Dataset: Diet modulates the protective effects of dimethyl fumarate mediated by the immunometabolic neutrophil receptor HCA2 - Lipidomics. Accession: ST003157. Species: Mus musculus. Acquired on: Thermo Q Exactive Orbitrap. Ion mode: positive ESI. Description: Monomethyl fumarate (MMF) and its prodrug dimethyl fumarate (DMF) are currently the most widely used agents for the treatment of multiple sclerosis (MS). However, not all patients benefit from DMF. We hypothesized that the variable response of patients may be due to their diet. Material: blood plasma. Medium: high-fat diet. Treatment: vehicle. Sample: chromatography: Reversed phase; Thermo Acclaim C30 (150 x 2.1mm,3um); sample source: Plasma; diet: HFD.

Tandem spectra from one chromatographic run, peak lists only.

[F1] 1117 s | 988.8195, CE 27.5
81.017/7
91.950/27
109.868/8
231.288/6
259.946/6
391.005/7
845.112/8
939.102/7
988.816/100

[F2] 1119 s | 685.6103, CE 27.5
71.921/8
91.953/32
157.018/12
187.239/8
188.059/10
317.210/100

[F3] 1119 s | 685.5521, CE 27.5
66.052/8
73.105/7
91.953/20
118.111/8
157.827/9
164.016/9
253.094/8
317.210/100

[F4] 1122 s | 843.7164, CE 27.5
71.915/38
81.070/87
91.948/69
91.954/100
95.086/100
109.101/61
116.982/42
119.086/43
123.117/45
184.073/99
210.963/48
521.450/61
522.453/50

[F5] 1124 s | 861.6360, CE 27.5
91.949/70
91.955/65
117.880/25
160.802/28
184.074/100
188.968/31
205.759/29
269.770/30
272.292/28
305.324/26
855.786/33

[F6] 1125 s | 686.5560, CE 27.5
59.949/18
91.951/100
100.933/20
126.090/20
167.822/19
243.259/21
317.210/75
318.213/86
572.700/23
576.935/22

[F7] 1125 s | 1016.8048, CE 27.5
91.952/48
282.280/100
308.293/12
310.311/59
383.060/10

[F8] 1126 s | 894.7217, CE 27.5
91.949/16
91.954/18
184.075/10
317.210/10
638.482/12
894.724/100

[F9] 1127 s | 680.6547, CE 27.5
75.877/19
91.950/100
481.070/25
596.966/25
607.321/26
646.542/25

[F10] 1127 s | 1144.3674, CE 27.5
91.950/90
94.004/32
155.130/36
167.055/41
177.026/39
180.119/36
225.044/61
226.090/38
239.095/100
464.494/40
780.166/44
887.963/44
1052.235/40

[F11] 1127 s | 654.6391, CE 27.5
82.106/18
91.947/20
91.952/100
192.172/22
199.977/19
216.258/26
477.082/20
478.690/25

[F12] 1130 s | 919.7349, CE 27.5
81.070/10
91.948/11
91.954/19
317.210/18
448.170/8
637.478/27
803.156/9
919.740/100

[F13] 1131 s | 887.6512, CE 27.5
91.949/100
91.955/79
182.901/39
184.074/62
237.006/40
242.234/47
277.962/36
412.112/46
528.809/43
583.448/47
783.015/47
791.037/45

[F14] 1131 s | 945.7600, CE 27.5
67.055/26
79.055/23
81.070/28
82.074/16
91.950/32
91.954/16
93.070/20
105.070/19
119.012/15
121.101/28
180.795/17
473.005/19
945.756/100

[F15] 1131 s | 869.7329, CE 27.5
67.055/69
81.070/100
91.948/85
91.954/97
95.086/72
119.086/40
121.102/63
220.189/46
338.280/56
469.250/38
571.463/61
602.513/60
655.017/41
718.118/45

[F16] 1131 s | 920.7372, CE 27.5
91.954/47
95.880/16
99.952/13
144.855/15
172.831/16
196.146/14
207.888/15
221.200/13
226.952/18
920.746/100

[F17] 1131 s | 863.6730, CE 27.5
91.950/93
289.178/100
312.901/24
434.271/24
795.640/42
863.662/55

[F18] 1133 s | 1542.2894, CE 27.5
129.143/10
135.999/12
254.631/15
296.295/13
769.634/82
770.632/49
795.648/100
796.652/87
853.095/13
1339.406/18
1430.817/13

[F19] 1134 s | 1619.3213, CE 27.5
137.640/21
172.594/22
178.349/27
241.242/32
297.512/33
406.300/33
420.021/32
475.043/34
871.680/100

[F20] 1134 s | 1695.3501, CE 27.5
130.021/24
155.406/28
185.176/38
209.977/34
221.628/30
231.368/33
477.505/38
487.315/42
947.722/100
948.719/90
1507.798/53

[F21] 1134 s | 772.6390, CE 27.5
91.948/65
91.954/100
95.868/26
184.074/30
349.213/26
772.637/51

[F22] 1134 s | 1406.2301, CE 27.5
215.833/27
769.629/91
795.643/100
1219.334/33

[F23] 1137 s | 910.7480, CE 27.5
69.948/27
91.950/100
237.915/42
250.145/32
264.778/31
470.926/35
823.319/39

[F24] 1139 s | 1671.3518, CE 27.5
116.282/7
133.010/7
171.448/7
191.912/8
459.795/11
519.444/14
541.426/23
572.174/13
591.441/14
636.907/12
821.663/62
822.672/28
850.523/12
871.680/100
872.680/81
929.867/18
1034.875/14

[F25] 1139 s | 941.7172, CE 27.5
91.948/31
91.954/43
95.086/17
122.892/16
130.027/17
184.074/22
317.209/100
319.226/24
538.406/21
615.125/25
941.724/99

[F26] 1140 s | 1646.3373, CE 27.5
122.785/17
138.208/20
169.678/19
171.797/21
182.471/20
193.834/22
205.078/23
223.315/29
262.998/25
403.594/30
462.434/31
500.080/36
799.373/34
821.669/55
847.681/100
1352.920/37
1467.655/39

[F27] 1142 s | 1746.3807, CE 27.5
139.166/7
151.815/7
159.907/10
186.645/8
207.611/9
277.456/11
387.242/10
556.530/15
643.468/26
821.665/38
855.703/12
947.710/100
948.724/43
1384.031/13

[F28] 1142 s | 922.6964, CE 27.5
91.120/22
91.951/100
121.021/25
145.864/25
184.077/23
185.210/30
250.171/24
306.981/31
319.225/38
337.978/24
594.257/25
640.496/58
772.768/26
917.674/33

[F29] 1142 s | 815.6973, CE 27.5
61.070/6
67.055/7
71.086/6
79.026/6
81.015/5
81.070/13
81.892/5
91.949/14
91.954/10
93.856/5
95.086/18
109.102/9
123.118/11
131.849/6
183.176/8
184.074/100
263.241/8
519.443/41
599.509/19

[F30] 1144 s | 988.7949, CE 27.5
75.906/53
79.054/53
91.950/100
95.086/57
107.086/51
161.133/47
203.180/62
209.106/52
226.953/90
265.749/46
339.289/84
583.446/49
923.261/65

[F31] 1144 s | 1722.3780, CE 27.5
134.075/16
154.999/19
172.069/19
179.486/20
247.133/18
248.316/24
323.566/22
368.681/23
405.959/26
407.732/27
526.131/29
530.917/28
545.691/30
883.256/30
923.717/100
924.710/43
981.111/34
1646.485/30

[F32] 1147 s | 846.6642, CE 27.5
91.953/100
121.882/21
184.074/58
201.846/26
846.666/63

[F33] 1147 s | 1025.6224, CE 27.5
90.977/100
91.949/91
91.954/64
150.946/31
158.964/93
273.983/32
737.295/41
752.880/43
1005.697/38

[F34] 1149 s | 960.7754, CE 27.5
91.949/100
91.955/75
247.864/32
268.858/38
307.810/33
451.911/34

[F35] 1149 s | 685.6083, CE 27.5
166.950/23
214.195/21
273.218/24
298.679/20
311.319/24
541.472/25
685.614/100

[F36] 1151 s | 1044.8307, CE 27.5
91.953/80
231.279/15
232.248/14
306.285/17
308.294/21
310.311/100
346.720/17
373.350/16
667.320/16

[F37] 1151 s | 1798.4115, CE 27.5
133.730/17
669.487/37
670.500/33
739.488/31
847.678/52
897.691/69
898.701/45
923.718/100
924.714/44
973.743/89
974.738/44
1739.767/38

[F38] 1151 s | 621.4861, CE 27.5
67.055/73
69.070/27
79.055/53
81.070/45
91.055/42
91.948/56
91.954/100
93.070/79
95.086/40
107.086/46
119.086/59
131.087/44
163.883/31
180.024/30
369.186/33
411.015/35
621.492/36

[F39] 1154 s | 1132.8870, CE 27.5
80.936/8
91.947/13
91.954/27
114.019/7
124.133/9
184.074/100
189.041/8
209.811/8
531.508/9

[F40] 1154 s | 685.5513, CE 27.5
91.950/100
128.053/22
273.219/42
317.211/62
370.838/29
572.467/30

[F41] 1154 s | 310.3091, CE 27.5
73.926/4
91.952/6
104.127/4
114.092/4
135.146/4
143.831/4
230.116/4
248.791/5
310.311/100

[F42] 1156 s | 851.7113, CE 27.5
67.055/62
81.070/56
83.086/39
91.954/100
93.071/35
95.086/63
99.087/26
107.087/35
109.101/59
111.082/30
121.101/49
133.101/32
135.117/62
233.228/37
261.223/53
262.247/33
311.261/34
337.274/44
449.057/36
571.467/32
573.492/31
851.704/71

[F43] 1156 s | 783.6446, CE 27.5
91.954/54
95.086/17
155.012/16
184.074/100
247.979/15
290.088/17
320.396/15
481.425/19
783.650/92

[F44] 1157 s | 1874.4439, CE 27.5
181.747/16
187.252/14
294.049/18
358.889/22
669.487/38
670.495/26
923.715/67
924.722/26
973.739/100
974.743/45
1005.760/26
1071.516/32
1073.202/23
1084.193/23

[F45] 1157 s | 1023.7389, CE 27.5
91.950/100
105.995/30
186.092/28
187.139/34
251.215/27
898.188/31
1023.735/63

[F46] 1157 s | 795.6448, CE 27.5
73.989/24
91.949/83
91.955/48
154.102/22
257.000/28
472.121/26
640.626/25
755.677/28
795.642/100

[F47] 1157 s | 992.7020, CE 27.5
91.055/35
91.949/84
91.955/62
164.899/32
188.122/28
862.365/32
924.708/100

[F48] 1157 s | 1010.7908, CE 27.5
91.950/100
91.955/44
96.032/20
176.824/27
397.472/24
438.147/27
603.091/26
681.372/22
682.810/24
938.091/23
1003.673/24

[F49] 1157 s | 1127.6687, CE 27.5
90.977/58
91.948/67
91.954/100
158.965/97
163.083/31
202.214/26
210.935/30
214.274/29
226.952/39
304.180/27
470.850/33
951.013/35

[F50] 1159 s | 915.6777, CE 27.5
87.864/26
91.950/100
386.750/27
517.421/27
617.444/30

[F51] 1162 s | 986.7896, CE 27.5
75.092/22
91.950/100
91.955/38
266.260/31
273.025/24
515.172/26

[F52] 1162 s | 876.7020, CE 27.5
91.950/72
95.882/18
109.102/20
184.074/100
185.078/22
371.753/18
814.335/20
876.701/47

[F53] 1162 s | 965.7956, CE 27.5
67.054/30
69.070/36
81.070/57
82.051/32
91.948/57
91.954/100
95.086/68
103.127/29
107.086/40
153.128/29
345.017/35
591.844/36
601.513/41
602.523/65
653.112/34
836.082/41

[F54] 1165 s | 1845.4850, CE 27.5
129.836/48
140.855/53
165.385/55
191.774/58
216.864/69
624.230/97
665.340/100

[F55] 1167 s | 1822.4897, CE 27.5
131.085/14
133.101/25
147.117/12
161.133/14
163.148/16
185.133/18
201.164/15
203.180/45
212.298/12
269.226/14
276.446/12
334.482/14
337.275/100
338.138/13
361.273/16
375.803/16
413.436/15
597.490/44
599.509/44
623.503/68
659.798/15
1260.892/17

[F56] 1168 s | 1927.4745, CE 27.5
140.381/6
156.075/6
157.467/6
161.598/6
176.388/9
182.921/6
274.864/9
277.107/9
352.964/9
645.492/27
669.489/34
695.502/40
770.856/10
949.731/64
950.735/29
999.747/100
1000.744/59

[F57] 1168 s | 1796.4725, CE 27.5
133.101/38
141.941/26
171.117/30
192.320/33
203.179/44
224.632/31
337.276/100
375.909/38
623.508/96
648.955/50
720.554/51
820.433/46
1102.475/50

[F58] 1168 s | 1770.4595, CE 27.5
125.717/72
134.898/73
146.787/85
346.316/100

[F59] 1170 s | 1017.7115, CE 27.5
91.949/10
91.955/7
337.275/6
623.503/4
645.486/34
669.480/15
949.729/100

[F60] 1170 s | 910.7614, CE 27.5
91.951/100
101.904/19
217.910/23
288.736/22
377.806/21

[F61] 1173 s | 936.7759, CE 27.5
91.948/65
91.954/100
182.889/18
207.079/17
221.023/20
315.791/20
420.238/21
570.301/18

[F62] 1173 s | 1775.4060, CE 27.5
133.102/11
249.820/13
300.663/17
512.781/18
553.440/18
574.493/19
645.491/52
772.650/18
779.715/24
847.682/36
848.698/22
899.701/29
949.726/100
950.736/65

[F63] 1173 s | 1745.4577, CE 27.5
132.566/32
134.985/37
160.959/34
203.179/46
345.028/58
418.620/51
547.472/55
573.496/100
690.026/70
785.292/66
947.592/67
1458.608/70
